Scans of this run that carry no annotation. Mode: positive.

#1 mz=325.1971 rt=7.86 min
95.0611,39 / 95.0889,52 / 97.1045,33 / 123.1225,33 / 125.0739,34 / 137.1313,52 / 143.1053,34 / 157.1272,40 / 167.1389,71 / 171.1464,36 / 184.1625,33 / 187.1751,32 / 199.1661,65 / 247.2471,63 / 248.2399,39 / 265.0920,33 / 265.2274,71 / 265.2547,200 / 266.2476,61 / 283.2304,46 / 283.2638,145 / 325.1979,999

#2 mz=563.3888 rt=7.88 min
126.1011,111 / 137.0967,86 / 169.1055,76 / 207.1333,358 / 211.1263,78 / 251.1196,123 / 263.2172,79 / 265.2556,133 / 266.2625,168 / 267.1575,201 / 277.2274,179 / 283.2358,83 / 283.2553,83 / 289.1623,86 / 298.1444,122 / 305.2447,88 / 441.1872,77 / 544.4206,88 / 560.4058,143 / 561.3821,269 / 561.4341,130 / 563.3924,999

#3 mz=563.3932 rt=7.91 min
133.0854,144 / 133.1042,152 / 137.0901,163 / 163.1522,132 / 206.1156,129 / 207.0808,132 / 207.0985,166 / 207.1403,507 / 233.1511,126 / 239.1855,123 / 251.1287,187 / 262.2132,118 / 265.1889,180 / 267.1484,169 / 277.2171,428 / 279.1274,121 / 283.2636,126 / 298.1453,196 / 308.2102,121 / 561.3691,246 / 561.4470,330 / 563.3880,999

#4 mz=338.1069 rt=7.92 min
99.0868,126 / 101.0546,73 / 109.1045,78 / 119.0902,85 / 121.0747,108 / 121.0968,104 / 163.1053,82 / 207.1319,85 / 239.1836,78 / 243.2077,75 / 245.1998,75 / 245.2345,250 / 246.2358,127 / 246.3017,88 / 261.2100,94 / 263.2385,272 / 264.2462,80 / 273.2466,78 / 276.1868,80 / 293.2117,132 / 298.2581,72 / 338.1046,999

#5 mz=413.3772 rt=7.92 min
131.0541,751 / 140.1334,197 / 147.1299,221 / 159.1122,167 / 160.0676,172 / 173.1341,366 / 175.1286,164 / 177.1168,210 / 179.1128,242 / 203.1433,229 / 213.1440,221 / 229.1401,151 / 231.1759,148 / 255.1666,154 / 261.2464,342 / 273.2209,156 / 293.1711,156 / 301.0487,175 / 393.3554,183 / 395.3609,999 / 396.3492,269 / 396.3819,154

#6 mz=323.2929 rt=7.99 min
85.0967,40 / 94.0739,37 / 95.0704,48 / 99.0824,40 / 121.1033,61 / 127.1442,35 / 142.1015,48 / 161.1202,51 / 191.1788,42 / 199.1068,29 / 225.1263,41 / 245.1838,31 / 246.2395,40 / 247.1819,40 / 255.2129,32 / 265.1411,36 / 265.1729,35 / 265.2626,54 / 283.2743,30 / 305.2746,60 / 321.2552,54 / 323.2949,999

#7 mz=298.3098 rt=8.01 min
97.0993,60 / 103.0956,34 / 113.1015,58 / 121.1033,49 / 125.1342,34 / 139.1148,43 / 141.0952,34 / 167.1355,29 / 189.1066,47 / 191.1785,58 / 239.2200,28 / 251.2277,56 / 261.2629,83 / 275.2618,45 / 279.1742,35 / 279.2227,118 / 280.2186,58 / 280.2680,73 / 281.1863,31 / 296.0633,27 / 296.2898,51 / 298.3063,999

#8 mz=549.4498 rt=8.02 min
171.1068,110 / 173.1203,140 / 177.1246,121 / 179.1049,146 / 179.1461,241 / 189.1141,283 / 195.1416,220 / 217.1957,98 / 237.1373,100 / 237.2227,268 / 271.1516,116 / 277.2113,371 / 278.1943,124 / 278.2351,125 / 295.2213,999 / 296.2250,210 / 297.2472,96 / 337.2448,98 / 339.2903,100 / 377.3393,176 / 431.3717,106 / 547.3590,342

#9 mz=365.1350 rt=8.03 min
104.0649,19 / 105.0664,20 / 119.0844,25 / 133.0928,26 / 159.1143,29 / 189.0896,19 / 213.1761,20 / 227.1583,20 / 231.1461,17 / 233.2123,19 / 233.2375,29 / 241.1876,17 / 243.1021,19 / 247.2478,31 / 259.2121,25 / 277.2180,29 / 285.0615,18 / 313.2721,19 / 346.2378,29 / 363.2078,25 / 363.2841,295 / 365.1361,999

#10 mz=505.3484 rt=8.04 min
95.0505,36 / 95.0820,32 / 98.0585,44 / 167.0636,52 / 206.1141,35 / 211.1362,73 / 213.1522,118 / 224.1056,33 / 227.1290,34 / 228.1922,44 / 233.2174,36 / 277.2161,54 / 303.2135,32 / 335.2665,42 / 349.2068,33 / 361.2729,564 / 362.2704,143 / 406.2270,39 / 417.2619,60 / 502.3849,51 / 503.3400,34 / 505.3495,999

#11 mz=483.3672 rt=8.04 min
125.0950,40 / 149.1401,37 / 168.1068,22 / 189.1060,52 / 211.1340,24 / 212.1439,31 / 221.1893,23 / 229.0983,44 / 229.1441,999 / 230.1432,140 / 246.2222,25 / 292.2340,24 / 293.2040,34 / 295.2611,470 / 296.2648,84 / 320.2683,23 / 447.3301,30 / 465.3576,307 / 466.3228,39 / 466.3597,118 / 467.3653,46 / 481.3710,43

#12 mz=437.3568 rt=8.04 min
97.0982,349 / 98.0580,628 / 99.0748,355 / 143.1093,541 / 157.1194,999 / 161.1255,349 / 185.1646,338 / 213.1557,633 / 227.1684,377 / 228.0839,349 / 233.1449,327 / 238.1737,388 / 239.1769,349 / 265.1779,371 / 267.2333,388 / 279.2122,410 / 279.2351,502 / 321.2305,404 / 321.2870,431 / 323.2753,344 / 337.2609,442 / 435.3136,912

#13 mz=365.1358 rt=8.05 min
91.0600,17 / 93.0677,15 / 135.1090,17 / 157.0909,17 / 163.0972,18 / 172.1147,14 / 191.1433,15 / 215.1847,16 / 219.1915,15 / 237.1665,17 / 243.1001,14 / 245.2044,22 / 251.1712,26 / 251.2572,15 / 277.2161,25 / 325.1355,20 / 329.1857,18 / 345.1950,16 / 363.1748,15 / 363.2064,14 / 363.2879,421 / 365.1343,999

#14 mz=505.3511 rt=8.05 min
97.0871,45 / 121.0932,42 / 188.1564,42 / 198.1761,46 / 199.1460,68 / 211.0980,71 / 211.1264,48 / 211.1467,43 / 213.1385,70 / 225.1031,46 / 233.1965,54 / 265.1447,49 / 266.1273,43 / 277.2280,45 / 361.2668,889 / 362.2636,272 / 363.2467,57 / 375.2922,47 / 383.2404,44 / 503.3084,82 / 503.3785,51 / 505.3497,999

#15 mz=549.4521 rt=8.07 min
81.0661,404 / 99.0848,520 / 156.1369,329 / 179.1470,389 / 184.1367,490 / 189.1139,917 / 195.1333,490 / 217.1951,393 / 224.2036,322 / 235.1274,419 / 236.2063,363 / 237.2194,868 / 255.1441,322 / 263.2369,367 / 277.2079,363 / 295.2231,789 / 296.2355,344 / 337.2805,423 / 377.3413,333 / 378.3398,490 / 547.3672,999 / 549.4498,655

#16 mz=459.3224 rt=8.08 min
107.0525,20 / 139.0759,21 / 163.0835,23 / 173.0732,22 / 176.1508,22 / 178.0794,22 / 210.1699,35 / 212.0636,20 / 229.1485,54 / 237.2249,22 / 242.1865,24 / 251.2358,21 / 269.1629,21 / 314.2501,21 / 336.2467,30 / 345.1666,22 / 429.2659,24 / 439.3208,21 / 457.2894,28 / 457.3158,24 / 457.3678,25 / 459.3223,999

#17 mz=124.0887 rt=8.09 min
124.0879,999

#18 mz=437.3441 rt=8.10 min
91.0543,52 / 99.0795,65 / 105.0659,54 / 107.0842,59 / 154.1190,101 / 157.0830,62 / 157.1219,732 / 158.1298,50 / 169.1054,68 / 173.1087,51 / 185.1486,83 / 186.1611,53 / 223.1166,60 / 226.1346,59 / 227.1485,53 / 239.1528,58 / 263.1620,50 / 279.2329,96 / 280.2585,76 / 321.2755,110 / 367.1888,57 / 437.3376,999

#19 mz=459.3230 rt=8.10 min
85.0310,132 / 109.0908,110 / 158.1085,82 / 163.0846,95 / 170.1762,88 / 208.2013,73 / 212.1846,98 / 214.1359,89 / 215.1838,86 / 217.1277,71 / 243.1996,102 / 245.2253,86 / 253.0586,73 / 297.2854,301 / 394.3650,107 / 411.3744,123 / 412.3773,111 / 423.3598,77 / 439.3304,119 / 440.3544,129 / 457.3598,199 / 459.3242,999

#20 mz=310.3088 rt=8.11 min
97.0718,643 / 107.0728,770 / 112.0820,563 / 135.1143,379 / 139.1227,655 / 149.0960,563 / 167.0926,482 / 175.1473,505 / 181.0544,528 / 193.1207,620 / 205.1153,620 / 205.2052,494 / 211.1717,425 / 222.2225,551 / 239.1551,425 / 241.2313,551 / 264.2079,540 / 270.0696,310 / 291.1924,953 / 293.2109,999 / 294.1971,586 / 295.2227,528

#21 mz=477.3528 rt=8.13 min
81.0637,81 / 105.0745,79 / 139.1070,67 / 141.0603,64 / 141.1296,84 / 173.1366,63 / 189.0686,58 / 198.1491,60 / 199.0985,62 / 201.1640,79 / 213.0636,74 / 215.1747,103 / 261.1422,75 / 277.2126,84 / 281.2469,65 / 297.2683,113 / 303.2072,59 / 373.2086,62 / 457.3038,65 / 475.3042,106 / 475.3473,169 / 477.3466,999

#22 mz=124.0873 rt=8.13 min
123.0967,243 / 123.1222,111 / 124.0878,999

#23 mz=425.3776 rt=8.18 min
93.0674,275 / 109.0857,347 / 133.1108,267 / 163.1471,512 / 180.9894,771 / 184.1266,309 / 191.1738,275 / 199.1420,318 / 202.1648,275 / 203.1565,483 / 205.1900,771 / 217.1978,999 / 231.2112,347 / 247.1935,390 / 271.2226,576 / 271.2493,275 / 285.2499,478 / 297.2583,339 / 407.3718,817 / 409.3418,360 / 419.2352,275 / 423.2505,576

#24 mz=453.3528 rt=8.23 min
141.1254,72 / 157.1253,682 / 163.1082,93 / 169.1628,324 / 171.1374,115 / 179.1837,72 / 183.1316,97 / 187.1025,86 / 198.1559,70 / 210.1903,100 / 251.2313,132 / 265.2267,72 / 269.2477,93 / 279.2363,290 / 297.2239,107 / 309.2468,83 / 320.2720,80 / 335.2566,72 / 337.2761,999 / 338.2821,264 / 355.2745,101 / 451.3517,224

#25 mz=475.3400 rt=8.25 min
143.0988,59 / 147.1183,151 / 177.1584,43 / 191.0720,48 / 195.0954,60 / 219.1094,61 / 233.1675,55 / 235.1468,53 / 236.1976,44 / 291.1879,49 / 303.2246,91 / 319.1781,62 / 319.2454,49 / 345.2339,60 / 350.7256,74 / 358.2428,51 / 359.2585,78 / 361.2724,61 / 377.3112,46 / 471.4135,43 / 473.3342,104 / 475.3416,999

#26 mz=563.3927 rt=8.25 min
125.1017,117 / 173.1284,181 / 174.1356,161 / 175.1549,220 / 178.1339,137 / 195.1404,173 / 207.1329,298 / 215.1859,159 / 223.0992,129 / 231.1634,121 / 267.1535,197 / 275.2030,145 / 277.2083,131 / 285.1790,133 / 323.2886,191 / 335.2632,234 / 502.3843,129 / 560.4169,272 / 560.5244,203 / 561.3864,201 / 561.4683,141 / 563.3848,999

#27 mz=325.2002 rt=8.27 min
85.0332,83 / 93.0647,55 / 134.0940,26 / 157.1056,50 / 167.1399,36 / 172.1393,50 / 179.1034,50 / 224.1740,29 / 247.1295,41 / 256.2172,42 / 256.2533,146 / 263.1963,46 / 265.2414,55 / 269.1360,29 / 271.1544,31 / 279.2353,49 / 283.2636,19 / 284.2667,66 / 323.2923,71 / 325.1968,999

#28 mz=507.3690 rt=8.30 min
107.0823,205 / 131.0833,177 / 189.1219,211 / 210.1932,237 / 213.1483,403 / 227.1271,239 / 229.1358,224 / 235.1378,276 / 251.1109,174 / 253.1620,330 / 258.1812,409 / 277.1696,250 / 277.2260,263 / 333.1849,174 / 352.3712,211 / 458.3720,172 / 466.3260,174 / 504.3774,356 / 505.3095,323 / 505.3811,393 / 505.4200,276 / 507.3717,999

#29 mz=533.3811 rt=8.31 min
94.0649,31 / 107.0843,45 / 136.1171,37 / 168.1569,32 / 173.1194,46 / 177.1307,45 / 190.0932,34 / 195.0810,43 / 195.0997,62 / 211.1009,41 / 224.2059,77 / 229.1494,38 / 242.2140,46 / 251.1357,67 / 256.1963,36 / 263.0916,34 / 281.2663,35 / 294.2032,44 / 337.0881,36 / 361.2565,36 / 393.2861,41 / 533.3802,999

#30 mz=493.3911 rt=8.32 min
103.0704,132 / 109.1002,315 / 163.1511,148 / 177.1517,150 / 181.0689,117 / 187.1572,122 / 215.1270,117 / 240.1995,132 / 242.2151,227 / 264.1715,138 / 271.2084,124 / 323.2923,340 / 394.3724,119 / 475.3750,426 / 476.3890,132 / 479.3405,124 / 490.3381,241 / 490.3848,529 / 491.2882,183 / 491.3520,511 / 491.3875,482 / 493.3932,999

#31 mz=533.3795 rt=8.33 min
165.0524,35 / 174.0917,33 / 212.7516,30 / 224.2009,77 / 231.1453,33 / 236.1724,30 / 238.1691,30 / 240.1184,37 / 241.2164,79 / 242.2030,60 / 255.0925,36 / 255.1570,35 / 256.1976,111 / 267.2410,33 / 275.1968,53 / 279.2417,60 / 296.1693,30 / 324.2930,59 / 436.3548,31 / 530.4501,40 / 531.3901,43 / 533.3789,999

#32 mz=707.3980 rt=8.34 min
117.0951,149 / 175.1344,266 / 177.1170,60 / 233.1729,115 / 291.1934,68 / 291.2177,92 / 309.2332,58 / 320.2381,78 / 323.2337,58 / 349.2701,58 / 365.1308,61 / 367.1975,83 / 483.3552,71 / 519.3727,88 / 651.3328,82 / 688.5140,73 / 704.4750,97 / 705.3906,63 / 705.4826,109 / 705.5612,70 / 705.5837,76 / 707.3982,999

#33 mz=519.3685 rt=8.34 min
81.0665,99 / 95.0894,78 / 99.0713,76 / 107.0564,63 / 140.1187,64 / 166.1238,74 / 183.0737,72 / 184.1260,71 / 198.1659,78 / 227.1497,109 / 229.1517,68 / 237.1064,85 / 240.1764,63 / 283.1952,63 / 293.1998,67 / 429.3735,88 / 499.3528,64 / 503.3526,66 / 503.3972,85 / 517.3201,97 / 517.4053,177 / 519.3635,999

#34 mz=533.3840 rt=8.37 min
97.1009,113 / 163.1138,118 / 177.1210,141 / 180.1350,118 / 223.1548,124 / 224.2093,124 / 233.1552,109 / 239.1710,120 / 241.2107,277 / 251.1685,109 / 253.1963,191 / 256.1703,127 / 259.1640,111 / 275.1957,150 / 276.1985,106 / 295.2254,124 / 335.2449,106 / 337.2491,171 / 361.2916,118 / 531.3598,330 / 531.3882,390 / 533.3770,999

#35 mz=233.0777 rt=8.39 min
101.9620,353 / 113.9966,353 / 149.0748,999 / 151.1431,255 / 159.1219,744

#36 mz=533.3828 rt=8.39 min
82.0769,564 / 162.0924,357 / 193.1307,344 / 205.1312,629 / 207.1907,422 / 209.0733,350 / 211.1342,389 / 251.2111,402 / 258.1713,370 / 263.2337,350 / 273.1459,461 / 277.2137,545 / 282.2816,597 / 309.2222,577 / 321.2811,648 / 322.2892,350 / 323.2999,674 / 417.3328,467 / 512.4042,778 / 530.8585,415 / 531.3406,772 / 531.3854,999

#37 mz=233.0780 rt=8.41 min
231.1792,58 / 233.0763,999

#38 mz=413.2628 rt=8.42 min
133.1009,184 / 148.0570,178 / 156.1310,197 / 159.1171,369 / 161.1339,274 / 163.1437,245 / 173.1332,493 / 175.1447,251 / 200.1563,213 / 206.1275,191 / 213.1367,337 / 215.1580,175 / 217.1568,204 / 247.2421,216 / 256.2169,235 / 388.3650,172 / 395.3279,235 / 395.3666,789 / 396.3659,242 / 411.3092,242 / 411.3632,636 / 413.2592,999

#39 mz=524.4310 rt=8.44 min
168.1395,186 / 184.1290,999 / 185.1367,287 / 186.1788,213 / 210.1778,202 / 224.1970,393 / 227.1189,240 / 227.1681,229 / 228.1910,183 / 242.1747,535 / 260.2166,218 / 261.2046,273 / 323.2997,549 / 324.2974,191 / 337.2856,210 / 505.3982,205 / 506.4138,210 / 507.3661,262 / 521.3743,287 / 522.3983,333 / 522.4299,311 / 524.4282,622

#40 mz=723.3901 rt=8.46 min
208.2033,31 / 240.1552,31 / 425.0692,39 / 443.0431,35 / 465.2005,34 / 499.1371,40 / 537.1870,38 / 555.2133,73 / 556.1910,39 / 611.1902,31 / 611.2347,48 / 611.2676,97 / 649.2922,34 / 667.2716,87 / 667.3215,189 / 669.3288,35 / 720.4011,35 / 720.5408,38 / 721.3547,37 / 721.4285,117 / 721.5201,51 / 723.3893,999

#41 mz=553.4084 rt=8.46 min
97.1037,106 / 156.1365,97 / 184.1230,68 / 195.1070,68 / 225.1457,106 / 227.1691,68 / 238.2263,85 / 239.2371,119 / 249.2441,73 / 258.1915,90 / 271.1516,783 / 272.1581,197 / 277.2153,139 / 323.2375,114 / 323.2907,999 / 324.2685,98 / 324.3026,100 / 351.2325,69 / 413.2994,69 / 535.4059,82 / 551.3001,80 / 553.4030,157

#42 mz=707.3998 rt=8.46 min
227.1229,73 / 238.1948,66 / 240.1067,64 / 279.2365,73 / 293.2150,78 / 297.0199,129 / 315.0377,90 / 365.0865,68 / 365.2715,71 / 366.3056,83 / 427.2961,69 / 428.1669,65 / 449.2035,124 / 523.2094,75 / 545.4080,68 / 596.2769,73 / 597.3013,88 / 651.3405,68 / 704.4798,65 / 705.4869,77 / 705.5861,191 / 707.3939,999

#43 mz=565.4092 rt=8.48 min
168.1406,58 / 177.1273,78 / 211.1355,88 / 212.2079,58 / 213.1376,60 / 225.1098,71 / 281.1720,78 / 283.1555,999 / 284.1039,94 / 284.1563,182 / 285.1649,165 / 295.2318,60 / 299.2151,63 / 301.1608,59 / 309.2065,70 / 323.2510,149 / 323.2956,782 / 324.3005,124 / 339.2963,66 / 545.3231,58 / 562.4270,59 / 563.4869,75

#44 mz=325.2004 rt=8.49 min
111.0792,78 / 135.1245,37 / 165.1229,104 / 167.0841,54 / 191.0248,92 / 193.1177,66 / 199.1467,69 / 209.0943,31 / 215.1739,63 / 253.1422,98 / 265.2556,77 / 266.0777,95 / 307.1880,61 / 323.2324,89 / 323.2869,556 / 325.1985,999

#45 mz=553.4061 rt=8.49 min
115.0388,199 / 156.0660,238 / 156.1375,230 / 195.1563,224 / 196.1154,213 / 205.1592,199 / 227.1324,307 / 237.1861,213 / 239.2375,220 / 268.1891,227 / 271.1534,919 / 272.1662,328 / 273.1828,272 / 289.1678,297 / 323.2978,999 / 357.2551,206 / 399.2983,262 / 519.3789,227 / 537.3770,210 / 551.2642,210 / 551.3424,286 / 551.4045,430

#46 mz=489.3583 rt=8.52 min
95.0814,322 / 163.1507,284 / 173.1214,284 / 177.1546,413 / 191.1373,432 / 193.1198,380 / 213.1438,361 / 227.1384,277 / 231.1056,290 / 236.1326,284 / 238.1763,245 / 270.1540,367 / 295.2534,380 / 309.1299,238 / 314.2946,355 / 317.2133,316 / 344.2440,303 / 408.3041,277 / 451.3215,251 / 469.3868,309 / 487.2815,245 / 487.3593,999

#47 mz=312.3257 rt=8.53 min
105.0778,87 / 149.0003,42 / 149.0567,108 / 163.1232,48 / 168.1732,48 / 193.1140,56 / 194.1048,32 / 207.1438,57 / 208.1562,42 / 211.1297,70 / 229.2035,63 / 264.1841,59 / 276.1935,46 / 292.2838,35 / 293.1406,37 / 293.2087,57 / 294.2324,90 / 295.2025,66 / 295.2236,49 / 310.2084,54 / 310.3099,113 / 312.3276,999

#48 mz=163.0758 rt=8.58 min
163.0773,999

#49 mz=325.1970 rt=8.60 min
93.0669,47 / 95.0861,80 / 99.0467,51 / 121.1019,62 / 154.1227,53 / 163.1143,82 / 239.1662,65 / 256.2274,72 / 256.2469,50 / 261.2043,60 / 289.3021,78 / 307.1286,41 / 323.1727,27 / 323.3030,82 / 323.3940,38 / 325.1973,999

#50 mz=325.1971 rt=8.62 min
91.0555,80 / 95.0750,61 / 97.0296,44 / 177.1362,97 / 184.1732,65 / 211.1639,56 / 306.9933,86 / 307.1644,56 / 323.2318,65 / 323.2986,86 / 325.1950,999

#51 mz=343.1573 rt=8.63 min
105.0413,112 / 106.0367,153 / 107.0898,136 / 149.1119,53 / 163.0699,999 / 164.0840,130 / 173.0764,242 / 186.1241,109 / 325.3086,82 / 341.1907,133 / 341.2677,206

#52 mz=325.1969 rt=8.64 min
74.8783,16 / 95.0807,64 / 123.1093,42 / 126.1253,38 / 135.8516,13 / 137.0967,43 / 173.1233,47 / 195.0720,44 / 200.1326,41 / 219.1023,41 / 225.1074,21 / 235.1022,42 / 297.9490,15 / 298.0795,9 / 323.2021,43 / 325.1996,999

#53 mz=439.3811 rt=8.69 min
97.0631,157 / 114.8516,121 / 123.1238,139 / 125.0996,128 / 127.0650,115 / 139.1191,153 / 141.1113,157 / 154.1273,117 / 159.1186,135 / 163.1543,123 / 170.1114,236 / 217.1570,123 / 235.1742,117 / 240.1973,126 / 265.2563,440 / 266.2594,132 / 269.2477,130 / 279.2254,119 / 357.3517,123 / 421.3614,999 / 422.3637,328 / 423.3868,245

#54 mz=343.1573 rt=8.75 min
105.0359,315 / 157.1028,126 / 163.0749,999 / 164.0763,288 / 189.1459,184 / 266.2591,111 / 279.2115,68 / 287.8703,28 / 307.1512,33 / 325.1567,81 / 341.2693,76 / 341.2998,267

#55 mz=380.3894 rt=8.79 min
100.1068,250 / 111.0487,999 / 115.0753,555 / 137.0960,555 / 159.1135,472 / 171.1173,763 / 251.2087,305 / 255.1700,736 / 269.1858,902 / 275.2665,458 / 283.2507,250 / 283.2872,680 / 293.3169,638 / 297.2639,791 / 333.3386,694 / 362.3374,694 / 363.1941,375 / 365.2045,486 / 378.1890,472 / 378.2857,624 / 378.3421,999

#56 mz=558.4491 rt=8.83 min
101.0625,184 / 122.0952,145 / 190.1150,136 / 249.1762,145 / 258.1868,999 / 260.1819,129 / 272.1512,143 / 276.1653,141 / 276.1988,931 / 278.1334,158 / 278.1915,133 / 279.2372,206 / 306.2388,145 / 323.3042,133 / 356.2510,158 / 540.3325,153 / 540.4227,696 / 541.4089,332 / 541.4573,158 / 542.4505,141 / 544.4611,133 / 556.3425,150

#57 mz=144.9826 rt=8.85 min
121.9297,120 / 121.9651,568 / 123.9641,156 / 126.0989,117 / 129.0318,104 / 144.9855,999

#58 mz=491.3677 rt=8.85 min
136.1212,47 / 161.1369,54 / 167.1158,67 / 171.1187,46 / 199.1463,76 / 206.1913,64 / 207.1265,46 / 208.0952,47 / 210.1922,46 / 213.1458,97 / 227.1843,58 / 234.1862,56 / 277.2244,75 / 279.2546,54 / 295.2628,77 / 300.2624,51 / 321.2869,73 / 323.3084,47 / 335.2450,109 / 345.2694,78 / 489.3517,66 / 491.3728,999

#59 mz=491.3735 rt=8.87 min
109.1041,47 / 137.1275,54 / 199.0861,58 / 213.1503,234 / 228.1165,43 / 238.1574,45 / 238.1847,72 / 241.1775,41 / 241.2220,82 / 265.2344,44 / 266.2611,59 / 277.2236,68 / 323.2984,49 / 335.2617,55 / 345.2764,150 / 346.2963,86 / 404.3845,45 / 408.4037,45 / 471.3471,46 / 489.3872,41 / 489.4221,80 / 491.3676,999

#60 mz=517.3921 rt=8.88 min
101.0076,45 / 125.1008,59 / 161.1260,59 / 163.1200,76 / 179.1537,47 / 208.1677,55 / 215.1664,54 / 222.1749,70 / 230.1404,59 / 233.1865,60 / 235.1416,66 / 238.1717,44 / 243.1705,49 / 248.2526,107 / 260.1848,44 / 317.2045,64 / 323.2749,68 / 407.3045,61 / 440.2997,58 / 443.2888,51 / 479.2513,53 / 517.3878,999

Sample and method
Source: Homo sapiens
Acquired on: maXis
Study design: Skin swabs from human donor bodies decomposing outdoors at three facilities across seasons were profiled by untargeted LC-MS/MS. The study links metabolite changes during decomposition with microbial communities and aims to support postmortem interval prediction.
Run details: treatment: decomposition of donor body outdoors; clinical group: deceased; extract: 80% methanol; method: reverse phase C18, positive ESI, maXis II; material: skin swab
Dataset: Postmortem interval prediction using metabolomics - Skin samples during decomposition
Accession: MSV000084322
